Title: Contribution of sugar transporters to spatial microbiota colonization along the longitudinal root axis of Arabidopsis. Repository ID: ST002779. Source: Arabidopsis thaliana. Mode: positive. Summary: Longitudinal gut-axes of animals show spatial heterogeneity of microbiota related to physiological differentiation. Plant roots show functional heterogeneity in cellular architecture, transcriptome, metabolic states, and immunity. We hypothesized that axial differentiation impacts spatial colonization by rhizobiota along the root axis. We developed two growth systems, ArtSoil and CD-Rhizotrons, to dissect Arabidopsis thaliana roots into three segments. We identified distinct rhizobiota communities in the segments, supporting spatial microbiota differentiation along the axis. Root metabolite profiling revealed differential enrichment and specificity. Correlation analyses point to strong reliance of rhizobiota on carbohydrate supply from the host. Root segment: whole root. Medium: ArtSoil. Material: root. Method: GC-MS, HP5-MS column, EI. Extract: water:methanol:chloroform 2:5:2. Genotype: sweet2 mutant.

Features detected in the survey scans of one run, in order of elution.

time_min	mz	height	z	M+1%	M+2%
17.10	587.3	9.0e3	1	50	30
17.10	345.1	6.5e3	-	-	-
17.10	230.1	6.1e3	-	-	-
17.10	239.0	6.1e3	-	-	-
17.10	305.1	6.0e3	-	-	-
17.10	306.1	2.8e3	-	-	-
17.10	432.2	2.8e3	-	-	-
17.10	280.0	2.4e3	-	-	-
17.10	395.1	2.3e3	-	-	-
17.10	371.1	2.3e3	-	-	-
17.10	434.2	2.0e3	1	43	-
17.10	267.0	1.7e3	-	-	-
17.10	151.0	1.6e3	-	-	-
17.10	497.2	3.4e3	1	39	-
17.10	383.1	2.8e3	1	33	23
17.10	367.0	2.2e3	1	38	-
17.11	302.0	1.7e3	1	30	-
17.12	253.0	3.7e3	-	-	-
17.12	197.0	2.7e3	-	-	-
17.12	167.0	2.2e3	-	-	-
17.12	112.0	1.8e3	-	-	-
17.12	100.0	1.2e4	-	-	-
17.12	115.1	9.2e3	-	-	-
17.12	218.1	9.0e3	-	-	-
17.12	244.1	7.6e3	-	-	-
17.12	259.1	7.6e3	1	27	13
17.12	324.1	7.4e3	-	-	-
17.12	210.1	7.0e3	-	-	-
17.12	274.1	6.2e3	1	26	25
17.12	488.2	5.7e3	1	46	24
17.12	154.0	5.6e3	-	-	-
17.12	426.2	5.5e3	1	39	18
17.12	216.1	5.2e3	-	-	-
17.12	116.0	5.1e3	-	-	-
17.12	114.0	4.3e3	-	-	-
17.12	188.0	3.9e3	-	-	-
17.12	139.0	3.8e3	-	-	-
17.12	141.1	3.6e3	-	-	-
17.12	195.0	3.0e3	-	-	-
17.12	102.0	3.0e3	-	-	-
17.12	140.0	2.8e3	-	-	-
17.12	347.1	2.8e3	-	-	-
17.12	93.0	2.7e3	-	-	-
17.12	252.0	2.6e3	-	-	-
17.12	298.1	2.5e3	-	-	-
17.12	170.0	2.0e3	-	-	-
17.12	174.0	1.8e3	-	-	-
17.12	284.1	1.6e3	-	-	-
17.12	220.0	1.5e3	-	-	-
17.12	155.1	8.3e3	-	-	-
17.12	297.1	7.3e3	-	-	-
17.12	516.3	6.9e3	1	48	25
17.12	346.1	4.3e3	-	-	-
17.12	531.3	3.3e3	1	53	26
17.12	232.0	3.2e3	-	-	-
17.12	182.1	3.1e3	-	-	-
17.12	258.1	3.0e3	-	-	-
17.12	172.0	2.6e3	-	-	-
17.12	219.1	2.6e3	-	-	-
17.12	144.0	2.1e3	-	-	-
17.13	179.0	2.5e3	-	-	-
17.19	202.0	2.0e3	-	-	-
17.19	335.1	9.1e3	1	31	-
17.19	394.2	7.8e3	-	-	-
17.19	189.0	5.5e3	-	-	-
17.19	235.0	4.4e3	1	21	-
17.19	277.1	3.4e3	-	-	-
17.19	89.0	2.5e3	-	-	-
17.19	231.0	2.4e3	-	-	-
17.19	177.0	1.7e3	-	-	-
17.19	174.0	1.7e3	-	-	-
17.19	396.1	1.6e3	1	34	-
17.20	217.1	1.1e4	-	-	-
17.20	172.1	8.1e3	-	-	-
17.20	305.1	5.1e3	-	-	-
17.20	364.1	4.5e3	-	-	-
17.20	393.2	4.4e3	-	-	-
17.20	173.0	4.1e3	-	-	-
17.20	365.2	3.9e3	-	-	-
17.20	221.1	3.8e3	1	22	-
17.20	395.2	3.6e3	-	-	-
17.20	306.1	2.8e3	-	-	-
17.20	262.1	2.6e3	-	-	-
17.20	245.0	2.0e3	-	-	-
17.20	190.0	1.7e3	-	-	-
17.20	171.0	1.7e3	-	-	-
17.20	319.0	1.6e3	-	-	-
17.20	366.1	1.8e3	-	-	-
17.20	233.0	2.1e3	-	-	-
17.20	263.1	2.0e3	-	-	-
17.21	331.1	3.0e3	-	-	-
17.21	81.0	3.9e3	-	-	-
17.26	253.0	4.3e3	1	26	-
17.29	264.9	1.5e3	-	-	-
17.29	431.1	7.6e3	1	38	13
17.29	341.0	5.7e3	1	37	-
17.29	401.0	3.5e3	1	32	24
17.29	267.0	3.1e3	1	27	-
17.29	415.0	2.9e3	-	-	-
17.29	343.0	2.3e3	1	31	-
17.29	326.9	2.2e3	1	37	-
17.29	205.0	2.2e3	-	-	-
17.29	369.0	1.5e3	1	36	-
17.29	295.1	5.6e3	1	24	19
17.29	324.9	1.9e3	-	-	-
17.29	503.1	1.7e3	1	52	-
17.31	174.1	1.9e3	-	-	-
17.31	144.1	1.6e3	-	-	-
17.32	152.0	1.9e3	-	-	-
17.33	284.2	4.7e3	-	-	-
17.33	70.0	2.8e3	-	-	-
17.33	285.1	1.6e3	-	-	-
17.37	129.0	3.3e3	-	-	-
17.37	361.2	8.7e3	1	30	18
17.37	169.0	2.2e3	-	-	-
17.37	205.0	2.1e3	-	-	-
17.37	189.0	1.6e3	-	-	-
17.38	243.0	2.2e3	-	-	-
17.38	271.0	2.0e3	-	-	-
17.38	331.1	3.1e3	-	-	-
17.38	368.1	3.0e3	-	-	-
17.38	396.1	2.0e3	1	31	15
17.39	117.0	8.9e3	1	16	-
17.39	116.0	4.1e3	-	-	-
17.39	161.0	2.6e3	1	20	-
17.42	85.1	3.8e3	-	-	-
17.42	113.0	2.1e3	-	-	-
17.42	99.0	1.8e3	-	-	-
17.43	71.1	4.3e3	-	-	-
17.55	334.1	2.5e3	1	36	19
17.55	393.1	4.4e3	1	39	19
17.58	98.0	3.0e3	-	-	-
17.61	319.1	3.2e3	-	-	-
17.61	342.1	2.9e3	-	-	-
17.62	253.0	2.4e3	-	-	-
17.62	205.1	3.7e3	-	-	-
17.62	156.0	2.2e3	-	-	-
17.63	290.1	8.4e3	1	30	14
17.65	66.9	2.1e3	-	-	-
17.69	221.0	3.3e3	1	20	-
17.72	245.1	1.8e3	-	-	-
17.72	319.1	1.8e3	1	34	22
17.77	203.0	2.2e3	-	-	-
17.79	355.3	2.6e3	1	36	-
17.80	204.0	4.9e3	-	-	-
17.82	316.0	4.2e3	-	-	-
17.82	459.1	1.8e3	1	39	-
17.83	84.0	1.6e3	-	-	-
17.83	157.0	2.4e3	-	-	-
17.83	89.0	2.2e3	-	-	-
17.83	314.0	1.8e3	-	-	-
17.84	299.1	1.3e4	1	29	17
17.84	387.1	1.0e4	1	37	24
17.84	357.1	4.3e3	1	31	22
17.84	160.1	3.2e3	-	-	-
17.84	189.0	1.6e3	-	-	-
17.84	247.1	4.2e3	1	26	-
17.84	161.0	1.6e3	-	-	-
17.91	95.0	1.5e3	-	-	-
17.91	211.0	2.6e3	-	-	-
17.91	89.0	2.6e3	-	-	-
17.91	407.2	2.2e3	1	44	21
17.91	243.0	1.7e3	-	-	-
17.91	332.0	1.6e3	-	-	-
17.91	170.9	1.6e3	-	-	-
17.91	315.1	1.2e4	1	34	18
17.91	357.1	1.1e4	1	25	15
17.91	160.1	9.8e3	-	-	-
17.91	129.0	9.5e3	-	-	-
17.91	191.0	6.6e3	1	21	-
17.91	157.0	6.4e3	-	-	-
17.91	204.1	5.4e3	-	-	-
17.91	161.0	4.8e3	-	-	-
17.91	218.1	4.7e3	-	-	-
17.91	331.1	3.8e3	-	-	-
17.91	101.0	3.5e3	-	-	-
17.91	116.0	3.1e3	-	-	-
17.91	189.0	2.7e3	-	-	-
17.91	186.0	2.7e3	-	-	-
17.91	283.0	2.5e3	-	-	-
17.91	143.0	2.2e3	-	-	-
17.91	219.1	2.2e3	-	-	-
17.91	193.0	2.0e3	-	-	-
17.91	286.0	1.9e3	1	30	-
17.91	158.0	1.9e3	-	-	-
17.91	305.1	1.8e3	1	34	-
17.91	159.0	1.7e3	-	-	-
17.91	341.0	1.6e3	-	-	-
17.91	216.0	1.5e3	-	-	-
17.91	274.0	1.5e3	-	-	-
17.92	314.1	5.3e3	-	-	-
17.92	471.2	4.4e3	1	39	24
17.92	205.1	2.9e3	-	-	-
17.92	230.0	2.6e3	-	-	-
17.92	231.1	2.6e3	-	-	-
17.92	203.1	2.2e3	-	-	-
17.92	228.0	1.7e3	-	-	-
17.92	225.0	1.7e3	-	-	-
17.99	470.2	2.1e3	1	49	-
18.01	285.2	2.9e3	1	23	-
